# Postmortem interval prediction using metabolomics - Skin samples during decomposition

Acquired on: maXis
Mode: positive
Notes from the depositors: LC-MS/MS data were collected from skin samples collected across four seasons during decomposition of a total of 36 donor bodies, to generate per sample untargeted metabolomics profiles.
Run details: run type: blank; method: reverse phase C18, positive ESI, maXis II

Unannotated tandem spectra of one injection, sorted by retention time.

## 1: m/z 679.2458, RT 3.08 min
Dominant (above 60% of base peak)	365.1364
Major (25-60%)	337.1042
Minor (5-25%)	338.1115 366.1424
Trace (below 5%)	107.0880 244.0853 336.8251 336.9420 337.1758 337.9829 339.0673 339.1055 340.0897 365.0145 365.0454 366.0388 367.1439 373.0772 385.0724 526.1873

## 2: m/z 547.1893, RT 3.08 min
Dominant (above 60% of base peak)	337.1050
Major (25-60%)	338.1088
Minor (5-25%)	233.0734
Trace (below 5%)	133.9760 234.0658 268.0595 311.1867 333.8792 336.2900 337.0106 337.3312 338.0446 339.1312 339.2440 340.1144 348.1693 365.1429 378.1084 407.0626 413.1837 485.1108 498.4846 504.1421 505.1993

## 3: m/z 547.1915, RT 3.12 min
Dominant (above 60% of base peak)	337.1024
Minor (5-25%)	233.0793 338.1086
Trace (below 5%)	191.0822 227.9421 234.0847 235.1471 242.1162 243.0582 293.2784 335.0229 336.8267 337.0182 339.1085 355.1900 363.9276 511.1295 511.1781

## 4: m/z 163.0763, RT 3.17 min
Dominant (above 60% of base peak)	163.0771
Major (25-60%)	105.0306

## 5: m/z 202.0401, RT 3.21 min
Dominant (above 60% of base peak)	100.9895 151.1448 183.0714
Major (25-60%)	161.8194

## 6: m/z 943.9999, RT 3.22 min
Dominant (above 60% of base peak)	943.9916
Minor (5-25%)	186.8246 305.0059 338.8328 407.2024 451.4835 453.9384 478.0143 502.8416 555.3385 565.9737 625.2709 633.2471 641.1212 652.5495 654.0604 663.3109 663.3629 666.2456 687.2582 734.8630 904.2576

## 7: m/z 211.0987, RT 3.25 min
Dominant (above 60% of base peak)	149.0592
Major (25-60%)	105.0362
Minor (5-25%)	89.0575 149.0290 160.9883 182.0299 211.0972
Trace (below 5%)	150.0718 205.0998 209.1188

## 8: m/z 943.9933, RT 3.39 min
Dominant (above 60% of base peak)	943.9883
Minor (5-25%)	270.9144 337.1100 371.0171 407.0413 445.0927 479.2158 516.9406 549.2782 632.1811 652.8678 669.4108 670.8406 814.4105 927.0422 928.2758
Trace (below 5%)	402.8678 473.0133 677.9771 901.1301

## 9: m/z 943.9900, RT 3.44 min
Dominant (above 60% of base peak)	943.9865
Major (25-60%)	337.1067 569.9934
Minor (5-25%)	338.1049 381.2584 445.1519 461.0652 479.9457 490.1200 499.6679 598.0320 658.0056 662.3073 665.0137 667.0765 710.1579 761.1349 774.2394 778.9886 917.2007 922.0571

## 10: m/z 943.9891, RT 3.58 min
Dominant (above 60% of base peak)	943.9771
Minor (5-25%)	233.0921 248.9115 258.9667 298.9597 313.1962 331.2197 337.0922 338.1003 381.0936 392.9185 416.8274 551.2801 559.2604 591.0500 591.9014 596.8066 612.9034 653.1526 661.1733 663.3572 688.7375
Trace (below 5%)	493.0076

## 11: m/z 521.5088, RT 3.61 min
Dominant (above 60% of base peak)	337.1070
Major (25-60%)	246.9204 247.0948 293.1778 303.1857 309.0738 319.0311 341.2244 382.0882 480.4803
Minor (5-25%)	175.9821 197.0083 285.1605 327.2246 338.0977 450.0349 485.2405 493.2387 497.3262 498.6778 499.4360 499.9471 508.5010

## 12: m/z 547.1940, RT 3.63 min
Dominant (above 60% of base peak)	337.1041
Minor (5-25%)	233.0809 338.1068
Trace (below 5%)	234.0442 278.8357 279.1996 311.2012 337.0023 337.1859 337.9832 339.0591 339.0870 339.1238 339.2426 352.2112 358.2462 366.0517 399.1083 407.0607 545.2637
